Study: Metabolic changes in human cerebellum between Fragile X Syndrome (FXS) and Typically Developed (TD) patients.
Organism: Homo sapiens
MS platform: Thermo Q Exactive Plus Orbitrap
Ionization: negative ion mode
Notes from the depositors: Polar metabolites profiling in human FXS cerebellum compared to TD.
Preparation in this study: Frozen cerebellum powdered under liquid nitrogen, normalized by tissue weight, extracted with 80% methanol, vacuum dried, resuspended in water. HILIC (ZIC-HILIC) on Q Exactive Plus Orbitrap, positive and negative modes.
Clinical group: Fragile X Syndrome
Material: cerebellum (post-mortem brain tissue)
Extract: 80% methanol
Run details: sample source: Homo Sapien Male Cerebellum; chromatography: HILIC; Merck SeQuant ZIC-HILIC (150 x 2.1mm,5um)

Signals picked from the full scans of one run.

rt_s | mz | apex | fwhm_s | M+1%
915 | 226.073 | 2.4e4 | 6 | -
915 | 237.090 | 2.3e4 | 4 | -
915 | 282.111 | 2.3e4 | 4 | -
915 | 136.039 | 2.3e4 | 7 | -
915 | 243.100 | 2.3e4 | 4 | -
916 | 129.055 | 1.8e5 | 23 | -
916 | 200.173 | 2.3e4 | 22 | -
916 | 174.915 | 2.3e4 | 9 | -
918 | 180.957 | 2.7e4 | 10 | -
919 | 131.035 | 1.1e5 | 6 | -
921 | 174.078 | 2.9e4 | 9 | -
923 | 144.066 | 2.3e4 | 15 | -
925 | 131.035 | 1.3e5 | 6 | -
925 | 164.954 | 2.6e4 | 15 | -
925 | 201.113 | 2.5e4 | 25 | -
926 | 120.065 | 1.0e5 | 132 | -
926 | 184.967 | 2.3e4 | 12 | -
926 | 183.102 | 2.2e4 | 28 | -
928 | 215.906 | 2.9e4 | 41 | -
928 | 220.147 | 2.8e4 | 10 | -
928 | 214.898 | 2.3e4 | 16 | -
929 | 168.049 | 3.1e4 | 148 | -
929 | 200.094 | 2.5e4 | 13 | -
929 | 140.965 | 2.3e4 | 35 | -
931 | 131.035 | 9.4e4 | 6 | -
931 | 97.028 | 3.4e4 | 15 | -
931 | 87.019 | 2.3e4 | 32 | -
932 | 114.933 | 2.0e5 | 10 | -
932 | 151.039 | 2.5e4 | 26 | -
934 | 166.858 | 2.8e4 | 36 | -
934 | 72.008 | 2.5e4 | 19 | -
935 | 136.051 | 2.0e5 | 10 | -
935 | 101.060 | 1.6e5 | 33 | -
935 | 210.078 | 4.1e4 | 12 | -
935 | 176.046 | 3.2e4 | 12 | -
935 | 164.954 | 2.3e4 | 9 | -
935 | 240.089 | 2.2e4 | 9 | -
937 | 129.055 | 1.6e5 | 6 | -
937 | 91.029 | 1.6e5 | 6 | -
937 | 131.035 | 1.5e5 | 6 | -
937 | 150.066 | 1.1e5 | 9 | -
937 | 189.078 | 1.0e5 | 9 | -
937 | 116.024 | 4.7e4 | 12 | -
937 | 178.061 | 4.2e4 | 7 | -
937 | 150.030 | 4.1e4 | 12 | -
937 | 123.019 | 3.9e4 | 13 | -
937 | 193.073 | 3.9e4 | 12 | -
937 | 191.057 | 3.9e4 | 9 | -
937 | 135.030 | 3.8e4 | 9 | -
937 | 214.073 | 3.6e4 | 9 | -
937 | 165.077 | 3.4e4 | 12 | -
937 | 137.046 | 3.2e4 | 7 | -
937 | 120.019 | 3.1e4 | 16 | -
937 | 135.067 | 3.1e4 | 7 | -
937 | 203.093 | 3.0e4 | 7 | -
937 | 191.093 | 3.0e4 | 12 | -
937 | 174.067 | 3.0e4 | 23 | -
937 | 162.078 | 2.9e4 | 10 | -
937 | 158.046 | 2.9e4 | 12 | -
937 | 200.057 | 2.8e4 | 7 | -
937 | 174.078 | 2.8e4 | 7 | -
937 | 213.089 | 2.8e4 | 12 | -
937 | 215.906 | 2.8e4 | 9 | -
937 | 160.062 | 2.7e4 | 16 | -
937 | 203.057 | 2.7e4 | 9 | -
937 | 161.082 | 2.7e4 | 13 | -
937 | 108.056 | 2.6e4 | 23 | -
937 | 204.089 | 2.4e4 | 9 | -
937 | 99.008 | 2.4e4 | 29 | -
937 | 164.082 | 2.4e4 | 10 | -
937 | 232.084 | 2.3e4 | 10 | -
937 | 196.062 | 2.3e4 | 20 | -
937 | 119.060 | 2.3e4 | 12 | -
938 | 127.050 | 3.5e4 | 20 | -
938 | 188.057 | 3.4e4 | 16 | -
938 | 174.915 | 3.1e4 | 6 | -
938 | 133.059 | 3.0e4 | 28 | -
938 | 172.051 | 2.4e4 | 6 | -
941 | 74.992 | 3.8e4 | 38 | -
941 | 116.931 | 2.3e4 | 6 | -
944 | 91.029 | 1.6e5 | 7 | -
944 | 131.035 | 1.2e5 | 4 | -
944 | 134.071 | 4.0e4 | 6 | -
944 | 111.044 | 2.9e4 | 94 | -
944 | 182.864 | 2.3e4 | 15 | -
945 | 80.964 | 2.1e5 | 25 | -
945 | 114.933 | 1.9e5 | 38 | -
945 | 116.034 | 2.4e4 | 10 | -
945 | 191.019 | 2.3e4 | 28 | -
947 | 127.039 | 2.7e4 | 12 | -
948 | 194.876 | 2.9e4 | 76 | -
950 | 200.957 | 2.2e4 | 19 | -
951 | 129.055 | 1.9e5 | 15 | -
951 | 116.932 | 2.4e4 | 12 | -
952 | 200.173 | 2.5e4 | 17 | -
954 | 131.035 | 1.8e5 | 7 | -
954 | 101.060 | 1.4e5 | 19 | -
954 | 150.066 | 1.0e5 | 9 | -
954 | 214.073 | 4.2e4 | 7 | -
954 | 199.062 | 3.0e4 | 7 | -
